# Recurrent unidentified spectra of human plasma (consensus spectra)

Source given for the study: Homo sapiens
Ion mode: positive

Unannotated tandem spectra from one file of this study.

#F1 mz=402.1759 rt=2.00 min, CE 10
<pre>
226.1436, 3%
402.1754, 100%
</pre>

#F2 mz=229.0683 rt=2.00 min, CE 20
<pre>
70.0653, 1%
72.0810, 2%
84.0445, 1%
84.0809, 1%
84.9599, 1%
86.0966, 2%
164.0231, 1%
179.0229, 1%
183.1127, 1%
189.0063, 2%
201.0072, 2%
212.1281, 1%
219.0179, 3%
229.0683, 100%
</pre>

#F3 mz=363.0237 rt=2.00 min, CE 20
<pre>
188.9446, 9%
189.0070, 100%
190.0710, 16%
207.0176, 93%
216.1130, 15%
223.0124, 9%
230.9551, 9%
248.9916, 9%
258.9501, 36%
267.0023, 9%
276.9607, 39%
301.0244, 12%
345.0128, 16%
363.0234, 25%
</pre>

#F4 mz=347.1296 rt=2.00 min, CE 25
<pre>
84.0446, 23%
86.0967, 17%
102.0552, 45%
110.0715, 51%
130.0500, 18%
136.0483, 21%
138.0662, 8%
191.0229, 11%
235.0923, 8%
260.0962, 41%
283.1102, 10%
324.1266, 77%
338.1241, 20%
347.1292, 100%
</pre>

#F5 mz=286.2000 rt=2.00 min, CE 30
<pre>
153.1023, 13%
154.0863, 100%
155.0896, 6%
171.1128, 24%
172.0969, 3%
172.1162, 1%
184.1207, 77%
196.1445, 8%
197.1285, 4%
213.1711, 4%
214.1551, 5%
231.1817, 5%
260.1679, 8%
269.1733, 25%
</pre>

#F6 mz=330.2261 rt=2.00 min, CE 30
<pre>
110.0964, 5%
154.0862, 100%
155.0895, 7%
171.1128, 11%
172.0968, 25%
184.1206, 14%
196.1445, 15%
197.1285, 36%
214.1551, 13%
215.1390, 52%
216.1427, 4%
236.1681, 9%
257.1973, 7%
269.1734, 13%
</pre>

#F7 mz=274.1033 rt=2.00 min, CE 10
<pre>
167.0338, 1%
196.1118, 1%
232.0268, 1%
233.0328, 1%
233.9818, 1%
234.0274, 1%
250.9392, 1%
251.0441, 1%
274.1036, 100%
</pre>

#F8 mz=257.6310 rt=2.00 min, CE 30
<pre>
154.0863, 48%
155.0815, 20%
157.0809, 20%
163.0812, 21%
171.1128, 19%
172.0863, 100%
185.0759, 31%
185.0942, 54%
194.0994, 60%
197.1284, 16%
212.0994, 53%
227.0703, 17%
236.1103, 20%
249.1164, 26%
</pre>

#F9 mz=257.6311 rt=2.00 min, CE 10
<pre>
76.0393, 36%
80.9478, 14%
86.0963, 11%
155.0813, 33%
175.1186, 12%
183.0765, 100%
194.1337, 44%
216.9792, 12%
231.9115, 27%
238.8722, 38%
239.1392, 11%
239.9956, 20%
249.1174, 10%
251.1684, 12%
</pre>

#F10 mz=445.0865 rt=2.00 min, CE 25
<pre>
80.9479, 4%
158.9964, 12%
176.0657, 4%
177.0069, 8%
177.0908, 5%
205.0020, 9%
219.0175, 100%
220.0211, 3%
223.0123, 7%
265.0231, 23%
279.0385, 33%
283.0339, 4%
288.9612, 3%
359.0281, 6%
</pre>

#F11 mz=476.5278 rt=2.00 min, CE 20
<pre>
117.0642, 37%
155.0800, 56%
183.0750, 100%
301.0373, 70%
327.1291, 33%
390.8257, 29%
403.8294, 51%
404.1642, 35%
409.8333, 53%
410.1678, 40%
442.1803, 35%
458.5167, 34%
464.5199, 72%
464.8540, 48%
</pre>

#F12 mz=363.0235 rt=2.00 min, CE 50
<pre>
56.9649, 38%
62.9819, 6%
84.9598, 9%
134.9964, 6%
143.0016, 16%
145.0172, 5%
161.0121, 32%
162.9913, 5%
170.9964, 29%
179.0227, 6%
188.9447, 20%
189.0070, 100%
206.9554, 5%
207.0175, 43%
</pre>

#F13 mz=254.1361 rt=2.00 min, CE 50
<pre>
51.9399, 8%
55.0542, 13%
55.9344, 38%
56.9648, 100%
67.0542, 8%
70.0652, 12%
80.9479, 10%
84.9597, 38%
90.9478, 9%
98.9754, 9%
102.9703, 10%
116.9860, 9%
134.9964, 8%
169.9330, 12%
</pre>

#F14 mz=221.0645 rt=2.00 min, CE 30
<pre>
56.9649, 60%
62.9818, 20%
72.0809, 20%
81.0700, 24%
84.9597, 19%
87.9607, 21%
101.9763, 100%
105.0699, 21%
132.9582, 21%
149.9611, 38%
150.9690, 35%
158.9964, 49%
167.9715, 25%
177.0070, 43%
</pre>

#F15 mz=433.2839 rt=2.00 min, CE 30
<pre>
154.0862, 59%
171.1128, 9%
172.0968, 100%
197.1284, 28%
215.1390, 76%
216.1427, 8%
263.1601, 24%
270.1812, 8%
288.1918, 14%
302.2073, 15%
306.2026, 11%
347.7390, 8%
361.2439, 7%
433.2864, 18%
</pre>

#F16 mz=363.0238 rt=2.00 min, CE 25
<pre>
161.0120, 13%
170.9965, 9%
188.9447, 24%
189.0070, 100%
190.0709, 13%
205.0019, 10%
207.0175, 89%
216.1130, 20%
223.0124, 11%
230.9552, 10%
243.0175, 10%
255.0075, 10%
258.9501, 24%
276.9606, 25%
</pre>

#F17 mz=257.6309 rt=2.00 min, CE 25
<pre>
118.0862, 10%
154.0863, 20%
155.0815, 36%
172.0863, 53%
183.0762, 13%
185.0757, 11%
185.0942, 45%
194.1339, 11%
197.1284, 10%
205.0919, 13%
212.0994, 63%
219.1071, 27%
236.1100, 23%
249.1172, 100%
</pre>

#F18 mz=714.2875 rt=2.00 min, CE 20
<pre>
132.9839, 2%
146.9998, 2%
199.0660, 3%
611.2409, 3%
614.2448, 2%
654.7575, 4%
655.2579, 3%
670.0079, 2%
696.2753, 4%
696.7754, 2%
705.2811, 22%
705.7821, 13%
706.2822, 2%
714.2864, 100%
</pre>

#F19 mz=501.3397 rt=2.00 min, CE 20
<pre>
385.2442, 3%
501.3397, 100%
</pre>

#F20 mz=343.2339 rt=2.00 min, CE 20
<pre>
154.0862, 1%
172.0968, 1%
197.1284, 1%
283.2625, 1%
325.2233, 2%
343.2339, 100%
</pre>

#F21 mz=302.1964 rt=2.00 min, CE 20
<pre>
112.0987, 6%
162.0756, 8%
186.0446, 2%
193.0016, 1%
202.1071, 27%
203.1106, 1%
214.0397, 2%
217.0268, 2%
230.0346, 1%
243.0062, 2%
246.1334, 1%
256.8819, 1%
258.0298, 10%
302.1963, 100%
</pre>

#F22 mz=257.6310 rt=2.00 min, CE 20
<pre>
76.0394, 15%
154.0863, 20%
155.0815, 48%
172.0862, 31%
183.0765, 35%
185.0942, 14%
194.0994, 29%
194.1338, 21%
212.0992, 23%
219.1073, 12%
231.9113, 14%
236.1101, 24%
238.8718, 13%
249.1170, 100%
</pre>

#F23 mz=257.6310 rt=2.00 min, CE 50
<pre>
56.9649, 29%
57.0700, 19%
84.0445, 18%
84.9598, 23%
118.0863, 19%
148.0756, 21%
153.1022, 50%
154.0863, 100%
157.0811, 18%
163.0811, 32%
183.0442, 29%
184.0281, 62%
201.0548, 20%
227.0704, 25%
</pre>

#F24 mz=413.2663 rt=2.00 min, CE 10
<pre>
413.2661, 100%
</pre>

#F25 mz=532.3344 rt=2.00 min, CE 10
<pre>
532.3341, 100%
</pre>

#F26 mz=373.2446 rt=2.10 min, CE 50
<pre>
82.0652, 4%
110.0601, 4%
110.0965, 12%
118.0863, 16%
126.0914, 5%
136.0757, 4%
153.1023, 7%
154.0862, 100%
155.0895, 7%
171.1127, 5%
172.0968, 5%
196.1445, 11%
197.1285, 33%
270.1813, 4%
</pre>

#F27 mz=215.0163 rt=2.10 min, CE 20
<pre>
70.0652, 1%
72.0809, 1%
84.9598, 2%
149.9403, 1%
169.0107, 2%
170.1175, 2%
173.0120, 1%
191.0227, 2%
193.0018, 1%
196.0969, 1%
196.1331, 2%
197.0055, 2%
198.1124, 2%
215.0162, 100%
</pre>

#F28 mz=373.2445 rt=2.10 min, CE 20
<pre>
135.1128, 1%
154.0863, 2%
172.0968, 2%
197.1284, 2%
288.1918, 1%
306.1914, 1%
309.7128, 1%
327.7128, 2%
328.2142, 1%
351.7229, 1%
364.2394, 4%
364.7321, 2%
365.2322, 1%
373.2446, 100%
</pre>

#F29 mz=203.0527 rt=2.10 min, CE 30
<pre>
56.9649, 100%
60.0445, 97%
84.9598, 32%
85.0285, 25%
100.0216, 35%
102.0914, 15%
116.0164, 27%
132.9695, 36%
138.0550, 32%
140.9860, 16%
150.9800, 27%
158.9965, 35%
177.0070, 20%
203.0526, 57%
</pre>

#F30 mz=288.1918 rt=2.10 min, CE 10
<pre>
287.1995, 1%
287.2370, 2%
287.2734, 1%
288.1917, 100%
</pre>

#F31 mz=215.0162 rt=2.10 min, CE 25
<pre>
56.9648, 3%
70.0650, 3%
72.0807, 3%
81.0333, 2%
84.0808, 3%
84.9597, 5%
126.0912, 3%
169.0106, 5%
170.1174, 3%
172.9520, 2%
190.9629, 2%
191.0226, 3%
198.1124, 5%
215.0161, 100%
</pre>

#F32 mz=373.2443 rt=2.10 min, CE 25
<pre>
118.0862, 12%
135.1127, 18%
154.0862, 22%
172.0968, 12%
197.1284, 8%
297.1865, 6%
306.1916, 34%
306.6932, 9%
309.7124, 9%
331.2337, 7%
351.7231, 9%
364.2392, 13%
364.7308, 17%
373.2443, 100%
</pre>

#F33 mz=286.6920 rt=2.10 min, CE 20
<pre>
128.0706, 7%
154.0863, 58%
171.1129, 66%
172.0969, 100%
173.1003, 6%
184.1207, 10%
189.1234, 9%
193.1259, 7%
196.1445, 6%
214.1552, 18%
215.1487, 8%
269.1735, 20%
278.1785, 77%
286.6920, 93%
</pre>

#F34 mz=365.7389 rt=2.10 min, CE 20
<pre>
102.0914, 13%
154.0862, 5%
172.0968, 34%
173.1003, 2%
197.1286, 1%
215.1389, 1%
280.1945, 1%
293.2020, 2%
321.1377, 1%
343.2104, 1%
356.7344, 3%
357.2342, 1%
358.2391, 1%
365.7390, 100%
</pre>

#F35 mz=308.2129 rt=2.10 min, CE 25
<pre>
154.0863, 100%
171.1128, 21%
172.0969, 22%
184.1207, 23%
196.1445, 7%
197.1286, 24%
214.1551, 15%
215.1390, 62%
232.1656, 9%
269.1734, 53%
290.6945, 18%
291.1865, 10%
299.6997, 79%
300.2012, 20%
</pre>

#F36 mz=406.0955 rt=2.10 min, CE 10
<pre>
400.9189, 1%
406.0956, 100%
</pre>

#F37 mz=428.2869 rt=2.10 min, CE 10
<pre>
428.2869, 100%
</pre>

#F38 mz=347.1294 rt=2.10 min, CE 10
<pre>
136.0482, 3%
251.0438, 1%
338.1242, 1%
347.1293, 100%
</pre>

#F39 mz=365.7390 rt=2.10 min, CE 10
<pre>
172.0966, 1%
365.7391, 100%
</pre>

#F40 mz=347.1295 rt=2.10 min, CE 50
<pre>
83.0606, 15%
84.0446, 33%
86.0966, 21%
93.0450, 11%
102.0551, 12%
110.0714, 100%
130.0500, 8%
138.0663, 9%
158.0127, 5%
203.0339, 6%
277.0608, 25%
293.1174, 6%
295.0714, 16%
299.0916, 5%
</pre>

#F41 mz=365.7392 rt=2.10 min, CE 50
<pre>
58.0652, 15%
82.0652, 7%
100.0757, 4%
102.0914, 42%
110.0602, 8%
110.0965, 7%
126.0914, 7%
153.1023, 11%
154.0863, 100%
155.0897, 7%
172.0969, 22%
196.1446, 6%
197.1285, 20%
227.1392, 4%
</pre>

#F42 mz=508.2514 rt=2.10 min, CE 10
<pre>
110.0715, 3%
116.0708, 1%
267.1087, 2%
380.1928, 1%
391.2838, 1%
396.0869, 1%
480.2558, 1%
508.2511, 100%
</pre>

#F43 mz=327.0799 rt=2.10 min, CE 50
<pre>
56.9648, 76%
57.0700, 23%
62.9818, 20%
70.0652, 64%
72.0808, 34%
84.9597, 23%
85.0284, 100%
86.0964, 20%
89.0597, 20%
95.0491, 40%
98.9753, 38%
116.9858, 43%
123.0441, 20%
134.9965, 44%
</pre>

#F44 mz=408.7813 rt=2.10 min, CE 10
<pre>
215.1389, 1%
399.7759, 2%
400.2769, 1%
408.7812, 100%
</pre>

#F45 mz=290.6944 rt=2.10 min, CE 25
<pre>
153.1022, 4%
154.0862, 4%
168.1016, 2%
171.1128, 19%
172.0968, 2%
184.1206, 7%
196.1445, 2%
197.1284, 3%
214.1551, 7%
248.9005, 2%
260.1680, 13%
281.6892, 7%
282.1917, 2%
290.6945, 100%
</pre>

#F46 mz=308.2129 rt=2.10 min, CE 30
<pre>
153.1023, 8%
154.0863, 100%
155.0895, 7%
171.1128, 18%
172.0968, 13%
184.1207, 30%
196.1445, 11%
197.1285, 21%
214.1551, 12%
215.1391, 28%
260.1681, 4%
269.1734, 19%
290.6945, 4%
299.6998, 6%
</pre>

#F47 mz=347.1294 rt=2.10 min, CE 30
<pre>
84.0446, 45%
86.0967, 31%
102.0552, 50%
110.0715, 100%
130.0501, 31%
136.0483, 16%
138.0664, 15%
191.0229, 11%
260.0961, 64%
267.1087, 8%
305.0556, 19%
323.0662, 17%
324.1266, 40%
347.1287, 15%
</pre>

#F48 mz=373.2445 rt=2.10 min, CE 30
<pre>
118.0862, 39%
135.1127, 40%
154.0862, 100%
171.1127, 14%
172.0967, 29%
197.1284, 36%
288.1926, 11%
297.1863, 24%
306.1916, 71%
306.6932, 22%
309.7126, 10%
351.7233, 11%
364.7308, 17%
373.2442, 48%
</pre>

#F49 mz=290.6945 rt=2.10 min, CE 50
<pre>
56.9649, 9%
82.0652, 11%
84.9597, 10%
99.0679, 16%
110.0964, 20%
126.0914, 9%
153.1022, 100%
154.0862, 80%
171.1128, 56%
175.1154, 21%
184.1206, 29%
196.1447, 14%
197.1285, 32%
214.1553, 10%
</pre>

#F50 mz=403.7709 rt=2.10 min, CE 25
<pre>
118.0863, 6%
135.1128, 19%
154.0862, 17%
172.0969, 5%
197.1286, 13%
215.1390, 82%
216.1427, 7%
251.1733, 9%
296.7052, 5%
306.2024, 30%
336.7181, 35%
337.2192, 11%
367.2339, 10%
403.7708, 100%
</pre>

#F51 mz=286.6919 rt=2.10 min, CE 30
<pre>
111.0441, 5%
142.1101, 8%
153.1023, 6%
154.0863, 100%
155.0895, 6%
171.1128, 38%
172.0969, 58%
184.1207, 35%
193.1259, 7%
196.1445, 26%
197.1285, 15%
214.1551, 17%
239.1867, 6%
257.1972, 8%
</pre>

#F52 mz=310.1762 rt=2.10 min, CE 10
<pre>
118.0859, 1%
175.0339, 1%
219.9665, 2%
265.0226, 1%
269.9692, 2%
270.9737, 1%
274.0917, 1%
275.0395, 1%
288.9842, 1%
291.9509, 1%
291.9756, 1%
292.1024, 1%
293.1139, 2%
310.1759, 100%
</pre>

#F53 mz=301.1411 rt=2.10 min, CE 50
<pre>
55.0542, 20%
56.9647, 100%
57.0699, 18%
70.0652, 30%
72.0807, 43%
81.0699, 20%
84.0444, 17%
84.0807, 33%
84.9597, 17%
86.0965, 58%
145.0494, 32%
146.9964, 22%
172.9434, 17%
190.9540, 21%
</pre>

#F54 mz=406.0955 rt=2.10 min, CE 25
<pre>
154.0861, 3%
172.0967, 3%
197.1286, 1%
215.1388, 2%
231.0843, 1%
266.1181, 2%
280.0969, 1%
308.1280, 17%
309.1314, 2%
326.1382, 34%
327.1425, 3%
344.1491, 3%
387.2514, 1%
406.0952, 100%
</pre>

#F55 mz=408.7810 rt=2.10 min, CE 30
<pre>
102.0913, 26%
154.0862, 82%
172.0967, 43%
197.1284, 38%
215.1390, 100%
216.1426, 8%
288.1916, 20%
292.7105, 9%
314.7231, 18%
315.2395, 9%
333.2498, 9%
378.2550, 16%
399.7763, 9%
408.7813, 13%
</pre>

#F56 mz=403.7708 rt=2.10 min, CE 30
<pre>
118.0863, 16%
135.1128, 23%
154.0862, 59%
172.0969, 10%
197.1284, 27%
214.1547, 7%
215.1390, 100%
216.1427, 9%
251.1732, 12%
306.2026, 29%
336.7182, 23%
337.2197, 7%
367.2337, 26%
403.7705, 15%
</pre>

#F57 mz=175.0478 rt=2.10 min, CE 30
<pre>
56.9649, 100%
68.9972, 34%
70.0652, 83%
72.0809, 44%
84.0445, 31%
84.9598, 52%
105.0204, 22%
111.0078, 23%
128.1070, 22%
128.1433, 22%
130.0652, 26%
132.9583, 28%
150.9688, 29%
175.0478, 46%
</pre>

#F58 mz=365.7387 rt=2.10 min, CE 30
<pre>
58.0651, 9%
102.0913, 64%
103.0945, 2%
154.0861, 67%
155.0894, 4%
156.0767, 4%
172.0967, 100%
173.1001, 7%
197.1285, 17%
215.1390, 4%
262.0646, 5%
293.2020, 6%
356.7332, 3%
365.7393, 10%
</pre>

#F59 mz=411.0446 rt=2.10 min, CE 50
<pre>
56.9649, 19%
84.9598, 19%
98.9754, 33%
116.9859, 40%
124.9910, 11%
134.9965, 43%
143.0015, 41%
161.0121, 100%
162.9914, 13%
177.0070, 16%
179.0226, 19%
186.9913, 14%
205.0019, 34%
223.0125, 27%
</pre>

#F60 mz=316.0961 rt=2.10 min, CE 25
<pre>
84.9598, 9%
100.0216, 21%
203.0485, 100%
203.9030, 12%
213.0693, 64%
220.9059, 11%
221.8699, 7%
221.9141, 12%
226.8934, 7%
246.8992, 9%
248.9008, 15%
266.9108, 9%
292.9041, 13%
316.0962, 10%
</pre>

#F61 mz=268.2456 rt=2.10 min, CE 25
<pre>
77.0419, 43%
84.9598, 32%
91.0575, 97%
93.0367, 80%
105.0732, 37%
113.9637, 32%
116.9719, 27%
131.9743, 67%
193.9186, 40%
221.9038, 100%
221.9143, 24%
226.9541, 32%
239.9165, 33%
244.9648, 24%
</pre>

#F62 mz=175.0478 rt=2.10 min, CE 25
<pre>
56.9649, 31%
70.0652, 35%
72.0809, 20%
84.0445, 14%
84.9598, 20%
105.0203, 11%
128.1071, 16%
128.1434, 16%
129.0182, 12%
130.0651, 12%
132.9583, 17%
139.0026, 11%
150.9688, 21%
175.0478, 100%
</pre>

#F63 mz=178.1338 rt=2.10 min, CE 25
<pre>
113.9637, 1%
131.9742, 1%
132.9695, 1%
178.1339, 100%
</pre>

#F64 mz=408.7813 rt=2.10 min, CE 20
<pre>
154.0864, 5%
172.0967, 7%
197.1281, 3%
215.1390, 29%
216.1425, 2%
288.1917, 3%
314.7228, 2%
336.2261, 2%
378.2552, 13%
378.7567, 4%
386.7675, 6%
399.7767, 18%
400.2781, 8%
408.7813, 100%
</pre>

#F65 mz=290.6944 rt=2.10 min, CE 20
<pre>
154.0863, 1%
156.9482, 1%
157.9746, 1%
168.1017, 1%
171.1127, 4%
172.0967, 1%
184.1203, 1%
214.1551, 2%
230.8899, 1%
248.9005, 2%
248.9918, 1%
260.1681, 4%
281.6892, 3%
290.6944, 100%
</pre>

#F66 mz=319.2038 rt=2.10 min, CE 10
<pre>
143.0339, 1%
172.0972, 1%
310.1993, 1%
310.6904, 4%
311.1923, 1%
319.2044, 100%
</pre>

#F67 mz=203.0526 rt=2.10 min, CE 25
<pre>
56.9649, 27%
60.0445, 43%
84.9597, 16%
85.0284, 11%
100.0215, 10%
116.0164, 9%
132.9695, 16%
134.9851, 6%
138.0549, 9%
150.9799, 17%
156.1746, 6%
158.9964, 11%
177.0069, 12%
203.0525, 100%
</pre>

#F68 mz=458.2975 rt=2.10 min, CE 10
<pre>
458.2974, 100%
</pre>

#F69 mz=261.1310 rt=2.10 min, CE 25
<pre>
80.9474, 2%
84.9593, 1%
86.0959, 1%
135.0023, 1%
158.9962, 1%
173.0118, 1%
174.9911, 2%
177.0069, 1%
189.0067, 1%
191.0225, 1%
193.0017, 2%
233.0443, 1%
237.9083, 1%
261.1309, 100%
</pre>

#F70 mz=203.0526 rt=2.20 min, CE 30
<pre>
56.9649, 85%
60.0445, 100%
70.0652, 17%
84.9598, 69%
85.0285, 30%
100.0216, 55%
116.0165, 50%
116.9747, 23%
132.9695, 57%
134.9852, 19%
150.9800, 43%
156.1746, 20%
184.1332, 22%
203.0526, 70%
</pre>

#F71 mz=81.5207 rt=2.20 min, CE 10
<pre>
53.0387, 6%
54.0339, 1%
55.0543, 4%
56.9649, 69%
60.9578, 1%
70.0127, 14%
74.9755, 1%
79.0179, 100%
79.0543, 3%
</pre>

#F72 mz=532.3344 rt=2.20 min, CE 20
<pre>
342.2022, 4%
514.3236, 3%
532.3340, 100%
</pre>

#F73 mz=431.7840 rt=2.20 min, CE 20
<pre>
98.9840, 1%
154.0860, 1%
172.0965, 1%
208.9529, 1%
215.1390, 8%
306.2023, 3%
320.9185, 1%
385.2444, 1%
387.2602, 1%
401.2577, 1%
422.7785, 4%
423.2797, 1%
431.7838, 100%
</pre>

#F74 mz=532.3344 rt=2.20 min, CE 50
<pre>
110.0965, 3%
118.0863, 7%
126.0914, 2%
153.1023, 3%
154.0862, 100%
155.0895, 4%
171.1128, 4%
172.0968, 13%
191.1391, 3%
196.1445, 7%
197.1285, 11%
217.1547, 3%
324.1918, 4%
342.2023, 4%
</pre>

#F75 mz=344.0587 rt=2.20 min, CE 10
<pre>
170.0423, 4%
215.0160, 1%
326.1229, 1%
327.2010, 1%
344.0584, 100%
</pre>

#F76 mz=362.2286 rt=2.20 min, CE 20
<pre>
118.0860, 1%
154.0862, 2%
172.0968, 9%
173.1001, 1%
191.1390, 5%
192.1229, 1%
197.1284, 2%
215.1391, 1%
321.2099, 1%
344.2181, 4%
362.2285, 100%
</pre>

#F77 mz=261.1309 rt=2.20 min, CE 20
<pre>
80.9472, 1%
174.9911, 1%
180.1016, 1%
181.1049, 1%
193.0018, 1%
209.0132, 2%
215.0337, 1%
217.0273, 1%
219.9661, 2%
220.9057, 1%
233.0443, 3%
237.9079, 1%
243.0286, 1%
261.1308, 100%
</pre>

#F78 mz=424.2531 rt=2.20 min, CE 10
<pre>
423.7667, 1%
423.7871, 1%
424.2530, 100%
</pre>

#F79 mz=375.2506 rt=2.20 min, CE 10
<pre>
244.0233, 1%
256.8199, 2%
258.8167, 1%
284.8902, 1%
288.0130, 1%
303.9185, 2%
334.1578, 1%
335.1663, 3%
338.9202, 1%
347.9445, 2%
351.9212, 1%
356.9912, 1%
357.9770, 1%
375.2502, 100%
</pre>

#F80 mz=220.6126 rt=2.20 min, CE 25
<pre>
101.9763, 44%
145.9661, 49%
149.9611, 31%
153.1022, 24%
154.0862, 22%
168.0732, 31%
181.0907, 29%
190.0862, 73%
191.0799, 23%
191.9717, 33%
199.0915, 58%
201.9560, 45%
203.1041, 26%
212.1090, 100%
</pre>

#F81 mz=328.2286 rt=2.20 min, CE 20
<pre>
58.0652, 5%
72.0809, 5%
102.0914, 22%
154.0862, 9%
171.1128, 6%
172.0968, 4%
256.1827, 27%
265.1985, 28%
283.2634, 3%
305.6999, 4%
319.2234, 27%
319.7173, 8%
320.2160, 3%
328.2286, 100%
</pre>

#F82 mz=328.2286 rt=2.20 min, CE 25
<pre>
58.0652, 11%
72.0808, 11%
102.0914, 66%
145.1335, 6%
154.0862, 32%
171.1128, 15%
172.0969, 8%
197.1284, 7%
256.1831, 100%
265.1985, 38%
283.2630, 7%
319.2233, 28%
319.7165, 11%
328.2286, 44%
</pre>

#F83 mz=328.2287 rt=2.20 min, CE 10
<pre>
265.1984, 1%
319.2234, 2%
328.2287, 100%
</pre>

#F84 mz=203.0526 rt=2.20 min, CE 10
<pre>
60.0445, 2%
160.9644, 1%
178.9750, 1%
203.0525, 100%
</pre>

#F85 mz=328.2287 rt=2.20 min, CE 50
<pre>
58.0652, 26%
72.0809, 11%
82.0652, 5%
102.0914, 72%
110.0601, 5%
110.0965, 15%
126.0914, 6%
153.1023, 22%
154.0863, 100%
155.0896, 7%
171.1128, 8%
196.1445, 19%
197.1285, 40%
240.1708, 5%
</pre>

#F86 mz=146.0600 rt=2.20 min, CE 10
<pre>
84.9596, 1%
99.0440, 1%
118.0652, 1%
122.0192, 1%
146.0600, 100%
</pre>

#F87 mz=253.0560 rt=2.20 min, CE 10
<pre>
117.9872, 2%
211.9849, 1%
217.1952, 1%
224.9681, 1%
229.9750, 1%
233.0500, 3%
235.2056, 1%
236.0293, 33%
237.0328, 2%
251.0607, 3%
253.0559, 100%
</pre>

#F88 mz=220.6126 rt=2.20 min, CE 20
<pre>
101.9763, 22%
145.9661, 35%
149.9610, 14%
154.0863, 16%
190.0959, 15%
191.0800, 20%
191.9716, 30%
199.0915, 38%
201.9559, 58%
202.8955, 19%
202.9863, 15%
203.1045, 12%
211.0804, 24%
212.1091, 100%
</pre>

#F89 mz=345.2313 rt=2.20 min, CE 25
<pre>
118.0862, 23%
154.0862, 96%
171.1127, 27%
172.0968, 83%
196.1444, 45%
197.1284, 23%
214.1550, 37%
243.1615, 29%
251.1733, 100%
305.2182, 26%
314.7049, 18%
336.2262, 19%
336.7184, 17%
345.2318, 38%
</pre>

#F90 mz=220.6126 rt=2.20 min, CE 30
<pre>
83.9658, 19%
101.9763, 39%
145.9661, 31%
149.9610, 29%
153.1023, 37%
154.0863, 31%
159.0679, 29%
168.0732, 100%
181.0906, 23%
184.0282, 28%
190.0863, 91%
191.9717, 20%
199.0916, 32%
212.1092, 34%
</pre>

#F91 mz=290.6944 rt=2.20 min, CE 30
<pre>
153.1022, 35%
154.0862, 22%
168.1018, 9%
171.1127, 81%
172.0969, 7%
172.1161, 5%
175.1153, 11%
184.1206, 55%
196.1444, 12%
197.1285, 22%
214.1550, 33%
260.1681, 30%
281.6891, 16%
290.6944, 100%
</pre>
